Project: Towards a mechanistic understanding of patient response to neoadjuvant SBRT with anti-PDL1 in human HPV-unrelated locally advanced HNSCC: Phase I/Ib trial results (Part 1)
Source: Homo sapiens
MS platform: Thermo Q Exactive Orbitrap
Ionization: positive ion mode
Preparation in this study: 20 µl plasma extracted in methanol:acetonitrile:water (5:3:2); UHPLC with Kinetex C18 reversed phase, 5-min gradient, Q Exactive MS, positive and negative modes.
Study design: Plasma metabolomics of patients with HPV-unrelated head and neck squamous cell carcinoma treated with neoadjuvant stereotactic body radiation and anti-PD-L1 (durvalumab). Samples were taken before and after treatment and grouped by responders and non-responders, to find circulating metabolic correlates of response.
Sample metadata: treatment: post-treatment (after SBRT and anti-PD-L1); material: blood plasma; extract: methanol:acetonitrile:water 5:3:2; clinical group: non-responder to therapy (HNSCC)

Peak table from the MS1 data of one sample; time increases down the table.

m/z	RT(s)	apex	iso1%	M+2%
292.966	256	5.9e4	-	-
138.091	256	4.6e4	-	-
175.511	256	4.3e4	-	-
168.016	256	3.4e4	-	-
121.040	256	3.4e4	-	-
199.988	256	3.2e4	-	-
183.065	256	3.1e4	-	-
235.133	256	2.8e4	-	-
71.061	257	3.3e4	-	-
141.983	257	3.0e4	-	-
160.080	257	2.9e4	-	-
132.068	258	4.7e4	-	-
268.979	258	3.7e4	-	-
165.091	258	3.7e4	-	-
131.070	258	3.3e4	-	-
75.101	258	3.2e4	-	-
370.999	258	2.8e4	-	-
290.312	258	1.3e5	-	-
295.923	258	1.2e5	-	-
216.123	258	3.1e4	-	-
293.007	258	4.2e4	-	-
482.154	258	3.0e4	-	-
429.088	259	3.8e4	-	-
185.117	259	3.8e4	-	-
521.117	259	3.1e4	-	-
156.077	259	3.1e4	-	-
374.099	259	3.2e4	-	-
730.243	259	2.8e4	-	-
256.263	259	2.8e4	-	-
297.243	259	2.8e4	-	-
174.076	259	2.8e4	-	-
391.284	259	5.8e4	-	-
281.247	260	2.8e4	-	-
124.059	260	3.6e4	-	-
99.081	261	3.5e4	-	-
109.023	261	4.2e4	-	-
140.011	261	3.8e4	-	-
149.060	261	3.7e4	-	-
140.951	261	2.3e4	-	-
510.186	261	4.9e4	-	-
153.033	261	4.3e4	-	-
218.138	261	4.2e4	-	-
144.138	261	3.7e4	-	-
174.112	261	3.7e4	-	-
140.034	261	3.4e4	-	-
113.024	261	3.1e4	-	-
150.027	261	3.1e4	-	-
118.032	261	2.8e4	-	-
290.302	262	1.3e5	-	-
295.933	262	1.3e5	-	-
194.118	262	4.4e4	-	-
447.099	262	4.0e4	-	-
195.138	262	3.3e4	-	-
200.092	262	3.2e4	-	-
150.091	262	3.0e4	-	-
268.978	262	2.9e4	-	-
71.050	262	2.6e4	-	-
75.101	262	3.2e4	-	-
137.096	262	3.1e4	-	-
185.081	262	2.9e4	-	-
94.066	262	4.6e4	-	-
85.048	262	3.8e4	-	-
153.055	262	3.6e4	-	-
115.070	262	2.6e4	-	-
138.066	263	3.5e4	-	-
207.033	263	3.4e4	-	-
73.066	263	2.8e4	-	-
140.070	263	7.3e4	-	-
188.092	263	3.8e4	-	-
331.283	263	3.1e4	-	-
146.060	263	2.9e4	-	-
295.923	263	6.7e4	-	-
186.112	263	4.1e4	-	-
214.122	263	3.6e4	-	-
337.062	264	2.5e5	-	-
257.074	264	1.7e5	-	-
129.074	264	5.3e4	-	-
128.082	264	5.3e4	-	-
333.050	264	4.5e4	-	-
353.026	264	4.4e4	-	-
141.051	264	4.1e4	-	-
388.020	264	4.0e4	-	-
352.015	264	3.7e4	-	-
156.077	264	3.6e4	-	-
208.097	264	3.3e4	-	-
216.123	264	3.2e4	-	-
185.983	264	3.2e4	-	-
224.128	264	3.2e4	-	-
872.183	264	3.1e4	-	-
145.040	264	3.0e4	-	-
292.960	264	8.3e4	-	-
629.152	264	5.6e4	-	-
293.237	264	4.4e4	-	-
612.183	264	4.3e4	-	-
173.117	264	3.5e4	-	-
730.243	264	3.5e4	-	-
297.242	264	3.2e4	-	-
212.092	264	3.1e4	-	-
140.070	264	8.4e4	-	-
110.522	264	6.7e4	-	-
209.154	264	4.6e4	-	-
181.026	264	4.4e4	-	-
99.081	264	3.6e4	-	-
150.077	264	3.6e4	-	-
131.070	264	3.1e4	-	-
124.059	265	3.4e4	-	-
521.137	266	3.7e4	-	-
357.066	266	3.5e4	-	-
355.012	267	1.0e5	-	-
332.048	267	6.4e4	-	-
435.170	267	6.0e4	-	-
153.055	267	4.0e4	-	-
168.123	267	4.0e4	-	-
293.007	267	3.6e4	-	-
198.992	267	3.6e4	-	-
197.153	267	3.4e4	-	-
150.091	267	3.4e4	-	-
211.169	267	3.0e4	-	-
137.987	267	2.9e4	-	-
350.015	268	7.1e4	-	-
293.232	268	5.8e4	-	-
151.087	268	3.2e4	-	-
185.081	268	3.1e4	-	-
253.216	268	2.6e4	-	-
168.016	268	3.7e4	-	-
269.247	268	2.8e4	-	-
107.086	268	2.4e4	-	-
99.092	268	3.3e4	-	-
228.232	268	3.1e4	-	-
83.537	268	3.1e4	-	-
235.133	268	2.9e4	-	-
200.092	268	2.8e4	-	-
140.070	269	1.0e5	-	-
292.964	269	5.0e4	-	-
94.066	269	3.3e4	-	-
295.928	269	8.4e4	-	-
307.113	270	4.6e4	-	-
373.016	270	4.0e4	-	-
133.050	270	3.6e4	-	-
83.038	270	3.4e4	-	-
359.006	270	2.9e4	-	-
242.982	270	2.8e4	-	-
148.097	270	2.7e4	-	-
268.979	270	3.7e4	-	-
181.026	270	3.4e4	-	-
97.065	270	2.8e4	-	-
156.077	270	2.5e4	-	-
85.048	270	2.4e4	-	-
116.043	271	3.0e4	-	-
187.133	271	2.5e4	-	-
140.070	271	8.2e4	-	-
147.076	271	2.8e4	-	-
521.117	271	2.5e4	-	-
152.082	271	2.4e4	-	-
295.925	272	7.0e4	-	-
290.310	272	6.8e4	-	-
357.008	272	4.8e4	-	-
482.154	272	3.4e4	-	-
521.137	272	3.2e4	-	-
214.122	272	3.2e4	-	-
667.175	272	3.1e4	-	-
931.191	272	2.7e4	-	-
293.231	272	3.5e4	-	-
607.170	272	3.3e4	-	-
208.097	272	3.0e4	-	-
153.055	273	3.0e4	-	-
111.064	273	2.3e4	-	-
69.071	273	2.4e4	-	-
150.091	274	2.8e4	-	-
127.075	274	7.2e4	-	-
73.029	275	2.9e4	-	-
140.071	275	8.0e4	-	-
293.234	275	4.5e4	-	-
353.026	275	3.5e4	-	-
609.146	275	3.2e4	-	-
188.128	275	2.7e4	-	-
165.066	275	2.4e4	-	-
118.065	276	2.8e4	-	-
368.999	276	2.6e4	-	-
133.101	276	2.5e4	-	-
124.059	276	2.5e4	-	-
235.133	277	3.4e4	-	-
107.086	277	3.0e4	-	-
429.089	277	3.0e4	-	-
116.043	277	2.9e4	-	-
113.096	277	2.8e4	-	-
141.983	277	2.6e4	-	-
281.247	277	2.4e4	-	-
140.070	278	7.1e4	-	-
521.137	278	3.7e4	-	-
269.247	278	2.9e4	-	-
580.094	279	2.6e4	-	-
352.016	279	2.5e4	-	-
295.928	279	4.9e4	-	-
290.306	279	4.9e4	-	-
100.033	279	3.3e4	-	-
212.091	279	2.7e4	-	-
116.002	279	2.7e4	-	-
388.046	279	2.3e4	-	-
211.169	279	2.7e4	-	-
190.107	279	2.3e4	-	-
156.077	280	3.4e4	-	-
174.953	280	3.3e4	-	-
203.103	280	3.3e4	-	-
186.956	280	2.9e4	-	-
98.014	280	2.8e4	-	-
168.016	280	2.7e4	-	-
216.018	280	2.4e4	-	-
538.165	282	3.4e4	-	-
253.216	282	2.7e4	-	-
129.091	282	2.6e4	-	-
667.175	283	2.9e4	-	-
188.092	283	2.6e4	-	-
353.010	283	3.4e4	-	-
339.039	283	2.6e4	-	-
111.541	283	3.2e4	-	-
227.164	283	2.9e4	-	-
159.102	283	2.4e4	-	-
112.076	284	2.3e5	-	-
128.107	284	1.6e5	-	-
128.043	284	1.5e5	-	-
124.076	284	1.5e5	-	-
142.123	284	1.1e5	-	-
156.102	284	9.4e4	-	-
180.102	284	8.7e4	-	-
109.076	284	7.5e4	-	-
138.091	284	7.5e4	-	-
151.087	284	3.9e4	-	-
374.098	284	3.2e4	-	-
182.118	284	3.2e4	-	-
124.059	284	3.1e4	-	-
171.076	284	3.1e4	-	-
125.024	284	2.7e4	-	-
150.055	284	2.7e4	-	-
109.065	284	2.6e4	-	-
116.002	284	2.6e4	-	-
96.045	284	2.0e5	-	-
140.071	284	1.2e5	-	-
127.075	284	8.1e4	-	-
158.118	284	6.0e4	-	-
130.077	284	5.1e4	-	-
85.048	284	4.3e4	-	-
612.184	284	3.9e4	-	-
150.091	284	3.8e4	-	-
658.224	284	3.8e4	-	-
214.123	284	3.6e4	-	-
393.002	284	3.6e4	-	-
129.074	284	3.6e4	-	-
141.102	284	3.4e4	-	-
133.101	284	3.1e4	-	-
208.097	284	2.8e4	-	-
176.071	284	2.6e4	-	-
134.060	284	2.5e4	-	-
171.065	285	2.9e4	-	-
109.023	285	2.7e4	-	-
118.065	285	2.5e4	-	-
119.086	285	2.3e4	-	-
179.107	285	2.8e4	-	-
211.169	285	2.7e4	-	-
237.221	285	3.1e4	-	-
188.128	286	3.2e4	-	-
83.038	286	3.0e4	-	-
200.996	286	2.6e4	-	-
172.170	286	2.5e4	-	-
127.075	287	7.1e4	-	-
539.145	287	2.8e4	-	-
76.077	287	2.7e4	-	-
193.122	287	2.4e4	-	-
147.076	287	2.4e4	-	-
182.962	288	3.2e4	-	-
150.077	288	3.0e4	-	-
113.096	288	3.0e4	-	-
253.216	288	2.8e4	-	-
109.065	288	2.7e4	-	-
117.960	288	2.5e4	-	-
148.977	288	2.4e4	-	-
538.166	289	3.4e4	-	-
521.118	289	2.7e4	-	-
129.091	289	2.6e4	-	-
69.071	289	2.5e4	-	-
115.070	289	2.8e4	-	-
127.075	290	6.8e4	-	-
237.221	290	2.8e4	-	-
148.097	290	2.7e4	-	-
174.076	290	2.7e4	-	-
109.023	290	2.3e4	-	-
447.099	290	3.6e4	-	-
208.039	290	2.8e4	-	-
221.117	290	2.6e4	-	-
73.533	290	2.6e4	-	-
140.996	290	2.3e4	-	-
182.058	290	2.2e4	-	-
70.041	291	2.7e4	-	-
269.247	291	2.8e4	-	-
210.061	291	2.4e4	-	-
174.128	292	2.4e4	-	-
539.145	292	2.5e4	-	-
141.051	292	2.4e4	-	-
227.164	292	2.4e4	-	-
146.030	292	2.4e4	-	-
115.070	293	2.8e4	-	-
178.991	293	2.8e4	-	-
83.038	293	2.6e4	-	-
201.148	293	2.5e4	-	-
127.075	294	7.0e4	-	-
151.087	294	2.7e4	-	-
113.096	294	2.3e4	-	-
125.024	294	2.7e4	-	-
216.123	296	3.4e4	-	-
188.092	296	3.1e4	-	-
125.003	296	2.8e4	-	-
120.066	296	2.5e4	-	-
197.117	296	2.3e4	-	-
137.132	296	2.2e4	-	-
172.206	297	2.5e4	-	-
70.041	297	2.3e4	-	-
179.092	297	2.3e4	-	-
133.101	298	2.6e4	-	-
241.179	299	2.2e4	-	-
